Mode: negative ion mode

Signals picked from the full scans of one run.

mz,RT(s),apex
201.854,1045,3.2e1
452.339,1045,2.4e1
321.215,1045,7.1e0
239.055,1045,8.1e0
160.913,1045,8.1e0
806.606,1046,1.9e1
152.889,1046,8.1e0
499.357,1046,7.1e0
713.184,1046,3.1e1
926.217,1046,1.9e1
137.893,1046,1.7e1
293.175,1046,1.5e1
312.835,1047,8.1e0
919.684,1047,1.4e1
667.499,1048,4.7e1
118.899,1048,4.1e1
198.858,1048,1.5e1
1119.828,1048,9.1e0
885.652,1048,7.1e0
728.496,1048,7.1e0
926.231,1048,2.5e1
102.932,1048,2.3e1
199.800,1048,8.7e0
764.563,1048,8.1e0
747.477,1049,2.1e1
809.490,1049,2.0e1
707.427,1049,1.4e1
162.838,1049,1.3e1
643.428,1049,1.2e1
637.145,1049,9.8e0
340.201,1049,6.1e0
821.492,1049,2.0e1
696.537,1049,1.2e1
886.656,1049,8.1e0
667.510,1050,4.2e1
742.512,1050,1.1e1
168.986,1050,9.1e0
717.553,1050,5.1e0
573.191,1050,1.5e1
741.485,1050,1.5e1
145.918,1050,1.2e1
759.608,1050,1.1e1
681.506,1051,2.2e1
201.858,1051,3.1e1
120.900,1051,1.9e1
160.842,1051,1.1e1
142.937,1051,7.1e0
236.817,1052,3.5e1
197.806,1052,2.6e1
339.195,1052,2.4e1
710.558,1052,9.1e0
695.533,1052,4.1e1
667.502,1052,3.3e1
437.332,1052,2.3e1
759.593,1052,1.3e1
925.218,1053,3.3e1
721.488,1053,1.0e1
699.496,1053,2.4e1
132.898,1053,2.1e1
137.890,1053,1.7e1
184.857,1054,1.4e1
1001.277,1054,1.0e1
397.330,1054,1.0e1
451.325,1054,4.8e1
713.172,1054,2.8e1
885.673,1054,1.7e1
337.208,1054,5.1e0
118.924,1055,9.8e0
889.518,1055,5.1e0
763.561,1055,2.0e1
764.547,1055,1.4e1
221.800,1056,3.6e1
136.862,1056,2.7e1
216.829,1056,2.1e1
225.794,1056,3.4e1
685.506,1056,3.0e1
888.652,1056,1.1e1
102.930,1057,2.2e1
681.523,1057,1.8e1
657.417,1057,9.1e0
325.178,1057,4.0e1
479.338,1057,2.0e1
381.232,1057,8.9e0
505.346,1057,7.1e0
529.416,1058,4.1e1
222.840,1058,1.6e1
223.031,1058,1.2e1
485.291,1058,4.5e1
915.643,1058,2.6e1
137.894,1058,1.2e1
437.341,1059,2.3e1
293.179,1059,2.1e1
765.569,1060,1.4e1
139.937,1060,1.0e1
859.610,1060,7.1e0
169.830,1061,1.1e1
296.789,1061,8.6e0
150.888,1061,2.2e1
109.932,1061,6.1e0
465.336,1062,4.7e1
737.591,1062,1.4e1
141.921,1062,7.1e0
720.465,1062,1.9e1
692.532,1062,1.7e1
901.648,1062,9.0e0
463.234,1063,1.2e1
132.992,1063,7.1e0
236.810,1063,8.1e0
225.805,1064,1.3e1
265.151,1064,1.2e1
119.944,1064,7.1e0
695.536,1064,2.3e1
805.595,1064,2.2e1
293.178,1064,1.6e1
486.282,1064,1.3e1
263.165,1065,3.1e1
572.425,1065,2.6e1
685.503,1065,2.3e1
466.344,1065,1.8e1
120.894,1065,1.2e1
250.140,1065,7.1e0
613.419,1066,3.0e1
325.187,1067,2.2e1
220.821,1067,6.1e0
691.518,1067,3.0e1
145.923,1067,1.4e1
127.899,1067,7.1e0
143.867,1071,4.8e1
390.703,1072,2.7e1
285.792,1072,1.8e1
118.898,1072,3.9e1
344.707,1072,2.8e1
262.764,1073,4.8e1
360.709,1073,3.7e1
129.866,1073,2.5e1
431.674,1073,2.3e1
244.793,1074,3.2e1
122.894,1074,3.2e1
209.829,1074,3.1e1
634.553,1074,2.4e1
100.929,1075,3.4e1
172.867,1075,4.3e1
138.868,1075,2.8e1
523.646,1075,2.1e1
112.984,1076,4.8e1
170.869,1076,3.9e1
352.754,1076,2.2e1
488.673,1076,1.7e1
134.874,1076,4.8e1
136.871,1076,4.4e1
459.741,1076,2.5e1
180.855,1076,2.4e1
691.600,1076,2.4e1
578.684,1076,2.2e1
354.764,1076,1.6e1
613.679,1077,2.7e1
420.779,1077,4.0e1
605.659,1077,3.3e1
186.875,1077,2.2e1
843.486,1077,2.1e1
726.545,1077,2.0e1
532.691,1077,1.9e1
178.867,1077,1.9e1
525.699,1078,4.6e1
172.864,1078,4.3e1
560.684,1078,4.2e1
318.779,1078,2.0e1
616.600,1078,1.5e1
642.622,1078,4.0e1
330.804,1078,2.5e1
661.595,1078,2.2e1
833.522,1078,1.9e1
178.861,1078,1.8e1
831.520,1078,1.5e1
687.626,1079,3.5e1
531.685,1079,3.4e1
435.717,1079,2.9e1
421.779,1079,2.9e1
342.829,1079,2.7e1
219.867,1079,2.5e1
730.590,1079,2.4e1
255.833,1079,2.1e1
420.787,1079,4.4e1
334.795,1079,4.1e1
609.635,1079,2.9e1
190.874,1079,2.5e1
673.625,1079,2.1e1
665.582,1079,1.2e1
183.012,1079,1.2e1
874.495,1079,1.2e1
731.579,1079,1.0e1
615.692,1080,4.1e1
364.790,1080,3.9e1
523.700,1080,2.1e1
712.585,1080,1.9e1
586.703,1080,1.2e1
654.625,1080,4.7e1
145.930,1080,4.2e1
379.782,1080,4.1e1
324.761,1080,3.5e1
703.633,1080,2.5e1
558.683,1080,2.1e1
146.888,1080,1.9e1
566.706,1081,3.2e1
492.719,1081,2.4e1
451.773,1081,2.4e1
363.787,1081,2.2e1
118.942,1081,1.4e1
424.780,1081,4.7e1
554.709,1081,3.2e1
378.781,1081,2.3e1
788.547,1082,2.5e1
717.603,1082,2.3e1
422.778,1082,1.8e1
693.623,1082,1.3e1
364.800,1082,4.0e1
332.804,1082,2.9e1
421.793,1082,2.7e1
418.782,1082,2.0e1
330.794,1082,1.5e1
340.815,1082,1.5e1
344.849,1082,1.3e1
872.501,1082,1.2e1
740.575,1082,1.1e1
128.926,1082,1.0e1
334.790,1083,4.7e1
687.619,1083,3.5e1
642.635,1083,3.5e1
375.791,1083,1.9e1
529.689,1083,1.8e1
509.690,1083,1.2e1
408.777,1083,2.6e1
134.865,1083,1.4e1
621.654,1084,1.4e1
614.653,1084,1.1e1
756.587,1084,1.0e1
137.008,1084,4.9e1
673.601,1084,2.0e1
163.842,1084,1.6e1
772.552,1084,1.1e1
848.531,1084,9.1e0
486.687,1085,1.2e1
556.701,1085,1.0e1
574.678,1086,1.9e1
183.012,1086,1.6e1
833.523,1086,1.1e1
571.710,1086,1.2e1
537.714,1087,2.9e1
129.883,1087,9.1e0
162.934,1087,1.3e1
261.871,1087,1.3e1
347.791,1088,1.4e1
640.629,1088,1.4e1
675.593,1088,1.1e1
522.716,1088,1.1e1
162.982,1088,1.0e1
478.714,1088,9.1e0
207.921,1088,8.1e0
525.695,1089,3.3e1
454.774,1089,1.3e1
610.673,1089,9.9e0
218.864,1089,4.6e1
129.878,1089,1.7e1
378.778,1089,9.1e0
463.715,1089,6.1e0
469.775,1090,3.2e1
379.776,1090,2.7e1
467.762,1090,2.0e1
687.616,1090,1.4e1
215.869,1090,1.2e1
105.934,1090,1.2e1
369.748,1090,8.1e0
230.871,1090,6.1e0
174.877,1091,4.2e1
219.871,1091,1.2e1
136.863,1091,8.1e0
146.888,1091,1.3e1
605.657,1091,1.2e1
128.879,1091,6.1e0
279.852,1092,6.1e0
364.800,1093,2.8e1
152.892,1093,2.8e1
568.704,1093,1.6e1
138.904,1093,8.1e0
396.846,1093,5.1e0
252.834,1093,6.9e0
451.686,1093,6.7e0
152.897,1094,2.4e1
379.784,1094,2.0e1
525.696,1094,1.6e1
716.654,1094,1.3e1
217.859,1095,4.2e1
570.697,1095,3.4e1
541.716,1095,1.6e1
162.893,1095,1.2e1
482.712,1095,8.2e0
134.985,1095,8.1e0
191.925,1095,6.1e0
421.781,1096,8.1e0
175.866,1096,8.1e0
115.917,1096,6.1e0
334.769,1096,1.1e1
134.990,1096,8.1e0
323.896,1096,5.1e0
307.848,1097,3.9e1
303.856,1097,7.3e0
558.687,1097,5.1e0
624.682,1097,4.1e0
206.908,1097,3.0e0
435.707,1098,9.1e0
134.863,1098,8.1e0
183.010,1099,1.5e1
260.867,1099,1.1e1
146.880,1099,9.0e0
434.738,1099,3.0e0
352.853,1099,2.2e1
130.888,1099,9.1e0
627.654,1099,3.0e0
336.852,1100,2.2e1
263.863,1101,4.4e1
305.860,1101,1.1e1
100.929,1101,1.0e1
105.938,1101,7.1e0
388.795,1101,7.1e0
309.844,1101,3.0e0
307.853,1102,3.1e1
408.780,1102,1.5e1
118.991,1102,8.7e0
219.863,1102,8.1e0
701.623,1102,5.1e0
527.706,1102,4.1e0
613.722,1102,5.4e0
206.971,1103,1.9e1
178.979,1103,1.1e1
172.871,1103,1.0e1
180.897,1103,9.1e0
350.838,1103,4.2e0
512.730,1104,6.1e0
105.932,1104,5.8e0
229.015,1104,5.1e0
262.854,1104,3.2e1
150.911,1104,1.2e1
100.955,1104,5.1e0
593.699,1105,4.1e0
210.943,1105,2.0e0
117.930,1105,7.1e0
159.891,1106,8.8e0
100.948,1106,7.1e0
264.867,1106,4.1e0
775.534,1106,2.7e0
115.921,1106,7.1e0
275.873,1106,3.0e0
364.794,1107,1.7e1
164.890,1107,6.1e0
470.772,1107,3.0e0
595.648,1107,2.0e0
140.898,1107,5.1e0
583.704,1107,5.1e0
334.785,1108,1.3e1
194.891,1108,3.0e0
118.937,1108,3.0e0
523.682,1108,3.0e0
480.711,1109,7.1e0
584.669,1109,5.1e0
342.810,1109,4.5e0
263.861,1109,2.9e1
188.887,1109,3.0e0
101.940,1110,1.0e1
613.667,1110,5.3e0
614.683,1110,2.0e0
217.859,1110,3.1e1
307.855,1110,2.8e1
206.974,1110,1.5e1
454.735,1110,4.1e0
343.814,1110,3.0e0
112.985,1110,3.0e0
183.009,1111,1.3e1
100.933,1111,1.2e1
235.925,1111,4.1e0
615.690,1112,7.1e0
165.898,1112,5.1e0
178.843,1112,4.1e0
162.983,1112,1.3e1
571.695,1112,4.1e0
654.645,1112,4.1e0
559.648,1112,3.0e0
171.877,1113,5.1e0
554.725,1113,4.1e0
648.643,1113,4.1e0
144.892,1113,3.4e0
543.665,1113,4.1e0
145.874,1113,3.0e0
134.987,1114,1.4e1
180.847,1114,3.0e0
470.770,1114,5.1e0
163.841,1114,4.1e0
117.941,1114,3.0e0
118.940,1115,6.1e0
247.832,1115,2.0e0
642.633,1115,3.0e0
